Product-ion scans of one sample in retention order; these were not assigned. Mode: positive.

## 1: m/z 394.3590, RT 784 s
TRACE: 106.069, 135.104, 322.261, 323.269, 324.272 | MINOR: 134.100 | DOMINANT: 394.358

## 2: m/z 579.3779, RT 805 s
MINOR: 107.967, 158.975, 162.922, 190.904, 203.039, 264.044, 301.295, 407.154, 417.418, 426.245, 538.071, 542.868, 576.498 | DOMINANT: 579.375

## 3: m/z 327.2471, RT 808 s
TRACE: 210.894, 217.905, 235.906, 240.884, 283.144 | MINOR: 115.970, 117.968, 192.879, 215.902, 220.883, 233.911, 243.899, 325.234 | DOMINANT: 327.247

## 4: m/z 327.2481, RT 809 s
TRACE: 186.232, 192.883, 203.899, 220.886, 228.906, 233.912, 238.886, 245.899 | MINOR: 210.901, 215.900, 230.878, 243.893, 325.232 | DOMINANT: 327.248

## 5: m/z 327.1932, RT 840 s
MINOR: 144.944, 184.189, 210.858, 230.829, 234.877, 235.864, 238.853, 243.856, 245.851, 325.178, 325.224 | MAJOR: 215.866, 233.874 | DOMINANT: 327.194

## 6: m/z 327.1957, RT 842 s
MINOR: 158.943, 184.961, 186.207, 192.857, 202.843, 210.865, 215.870, 220.847, 233.874, 238.851, 245.851, 261.868, 325.181 | DOMINANT: 327.197

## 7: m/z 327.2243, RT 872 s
TRACE: 263.884 | MINOR: 115.961, 210.187, 215.886, 217.882, 220.868, 230.862, 233.897, 234.895, 238.874, 243.879, 256.884 | MAJOR: 325.210 | DOMINANT: 327.223

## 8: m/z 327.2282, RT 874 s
MINOR: 116.972, 158.964, 192.871, 194.866, 210.883, 217.880, 220.875, 234.895, 238.879, 245.877, 261.898, 325.221 | MAJOR: 233.899 | DOMINANT: 327.227

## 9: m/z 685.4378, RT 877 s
TRACE: 188.908, 312.945, 315.182, 465.089, 479.369, 682.126, 683.418 | MINOR: 125.151, 156.987, 190.893, 549.709, 658.464, 683.452 | DOMINANT: 685.441

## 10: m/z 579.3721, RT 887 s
MINOR: 126.074, 158.967, 184.075, 244.107, 287.141, 288.865, 341.210, 343.242, 345.260, 363.211, 413.280, 530.941, 577.403 | DOMINANT: 579.379

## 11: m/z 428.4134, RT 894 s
MINOR: 158.971, 181.094, 186.991, 189.008, 199.078, 213.070, 241.018, 263.811, 293.226, 319.159, 337.183, 426.323, 426.434 | DOMINANT: 428.416

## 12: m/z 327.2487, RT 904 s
TRACE: 210.896 | MINOR: 117.964, 158.969, 202.876, 230.881, 233.912, 235.908, 238.895, 243.899, 253.925, 261.912, 325.225 | MAJOR: 215.898 | DOMINANT: 327.247

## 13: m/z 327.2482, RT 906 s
MINOR: 115.970, 158.970, 215.902, 230.883, 233.911, 235.912, 237.916, 243.895, 245.895, 251.925, 261.908, 325.230, 325.351 | DOMINANT: 327.246

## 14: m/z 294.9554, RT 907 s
TRACE: 106.896, 140.009, 142.165 | MINOR: 119.960, 128.974, 135.979, 158.969, 160.978, 229.091, 229.968, 249.976 | MAJOR: 115.969, 247.983 | DOMINANT: 117.965

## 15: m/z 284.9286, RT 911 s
MINOR: 202.879, 217.897, 232.875, 233.915, 238.895, 243.910, 251.928 | MAJOR: 192.887, 210.897, 212.895, 215.903, 228.908, 230.885 | DOMINANT: 115.970

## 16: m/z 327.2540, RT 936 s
MINOR: 115.975, 116.982, 194.882, 210.899, 233.919, 235.914, 238.892, 243.903, 245.906, 251.924, 261.916, 325.237 | MAJOR: 215.901 | DOMINANT: 327.253

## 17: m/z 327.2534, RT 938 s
MINOR: 115.969, 192.887, 202.879, 217.904, 220.885, 223.877, 230.880, 232.891, 235.913, 243.900, 261.915, 325.233 | MAJOR: 233.917 | DOMINANT: 327.251

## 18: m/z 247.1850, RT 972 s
TRACE: 149.101, 166.130, 189.129 | MINOR: 107.068, 125.100, 165.126 | MAJOR: 148.098 | DOMINANT: 124.097

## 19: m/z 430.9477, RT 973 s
TRACE: 99.035, 124.097, 162.053, 170.153, 174.792, 182.908, 236.022, 295.118, 428.214 | MINOR: 121.075, 227.977, 252.891 | MAJOR: 226.969 | DOMINANT: 158.977

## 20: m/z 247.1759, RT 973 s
TRACE: 107.063, 149.095, 189.120 | MINOR: 125.093, 165.118 | MAJOR: 148.093 | DOMINANT: 124.092

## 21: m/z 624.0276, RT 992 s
TRACE: 393.971, 413.970, 475.994, 477.990, 558.018, 624.030 | MINOR: 540.005 | DOMINANT: 622.029

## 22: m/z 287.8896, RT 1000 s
MINOR: 127.880, 156.868, 156.889, 162.880, 170.866, 180.888, 197.890 | MAJOR: 128.873, 172.863, 174.899, 200.870, 208.881, 226.892 | DOMINANT: 190.872

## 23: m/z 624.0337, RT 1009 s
TRACE: 393.971, 455.990, 475.994, 477.989, 558.017, 624.032 | MINOR: 540.006 | DOMINANT: 622.029

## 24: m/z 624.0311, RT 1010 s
TRACE: 393.972, 413.976, 477.989, 558.015 | MINOR: 540.005 | DOMINANT: 622.029

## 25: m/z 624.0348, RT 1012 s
TRACE: 331.953, 393.969, 413.975, 415.971, 455.986, 475.993, 477.989, 541.010, 558.013 | MINOR: 540.006 | DOMINANT: 622.029

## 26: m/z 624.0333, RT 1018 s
TRACE: 393.971, 413.978, 415.973, 455.986, 475.993, 477.989, 558.015, 624.037 | MINOR: 540.005 | DOMINANT: 622.029

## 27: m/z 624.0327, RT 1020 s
TRACE: 413.977, 415.970, 475.991, 477.989, 558.014, 624.038 | MINOR: 540.006 | DOMINANT: 622.029

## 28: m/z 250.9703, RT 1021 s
MINOR: 99.983, 113.962, 115.987, 117.077, 117.960, 133.966, 134.068, 137.962, 163.969, 167.919, 192.933, 198.915, 245.169 | DOMINANT: 115.959

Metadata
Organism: Homo sapiens
MS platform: maXis
Preparation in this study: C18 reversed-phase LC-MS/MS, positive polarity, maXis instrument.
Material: stool
Method: C18 LC-MS/MS, positive mode, maXis
Clinical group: inflammatory bowel disease
Study: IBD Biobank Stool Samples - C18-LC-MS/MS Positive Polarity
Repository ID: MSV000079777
